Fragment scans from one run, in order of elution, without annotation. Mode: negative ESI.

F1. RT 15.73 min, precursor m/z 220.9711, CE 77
[178.9843, 999]
[71.9049, 339]
[138.1169, 301]

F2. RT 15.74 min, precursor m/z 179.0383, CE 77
[136.0996, 999]
[127.5139, 539]
[137.8882, 436]
[173.7730, 434]
[168.8297, 434]
[45.5737, 403]

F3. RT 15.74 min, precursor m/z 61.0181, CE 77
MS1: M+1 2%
[61.0181, 999]
[60.9929, 6]

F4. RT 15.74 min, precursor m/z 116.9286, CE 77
[116.9287, 999]
[99.9260, 364]
[73.0297, 102]
[81.0272, 20]
[47.0476, 18]

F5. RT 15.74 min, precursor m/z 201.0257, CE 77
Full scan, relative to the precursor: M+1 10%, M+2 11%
[59.0139, 999]
[157.0357, 87]
[201.0251, 70]
[136.9363, 42]
[129.8530, 39]

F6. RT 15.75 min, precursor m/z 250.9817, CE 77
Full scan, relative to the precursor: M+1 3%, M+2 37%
[158.8910, 999]
[76.8701, 961]
[76.8038, 898]

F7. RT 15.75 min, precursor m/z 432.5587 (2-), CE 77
[198.6053, 999]
[346.6891, 919]

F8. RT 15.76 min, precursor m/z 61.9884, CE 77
[61.9885, 999]
[45.9935, 68]

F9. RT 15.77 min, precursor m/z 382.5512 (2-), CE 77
[134.0472, 999]
[96.9697, 444]
[158.9251, 405]
[129.7524, 344]

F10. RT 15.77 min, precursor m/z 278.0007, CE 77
[167.4828, 999]
[131.5081, 977]
[95.5590, 970]
[62.3699, 915]
[143.8562, 890]
[56.3880, 780]

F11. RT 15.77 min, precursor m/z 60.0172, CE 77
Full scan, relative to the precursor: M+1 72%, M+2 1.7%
[60.0173, 999]
[59.0141, 5]

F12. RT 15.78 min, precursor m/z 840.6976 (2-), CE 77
[152.9960, 999]
[790.6938, 588]
[590.2873, 387]
[1430.1151, 380]
[179.5493, 359]
[465.7081, 356]
[194.4428, 351]
[418.0343, 334]
[202.1293, 311]
[187.8247, 279]

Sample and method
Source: Escherichia coli
Instrument: Thermo Orbitrap Exploris 240
Preparation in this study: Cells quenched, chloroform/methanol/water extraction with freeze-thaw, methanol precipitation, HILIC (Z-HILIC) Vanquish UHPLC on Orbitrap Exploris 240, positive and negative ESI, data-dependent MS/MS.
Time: 2 h
Treatment: untreated growth control
Strain: clinical isolate
Material: bacterial cell pellet
This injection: sample source: E coli bacteria medium supernatant
Dataset: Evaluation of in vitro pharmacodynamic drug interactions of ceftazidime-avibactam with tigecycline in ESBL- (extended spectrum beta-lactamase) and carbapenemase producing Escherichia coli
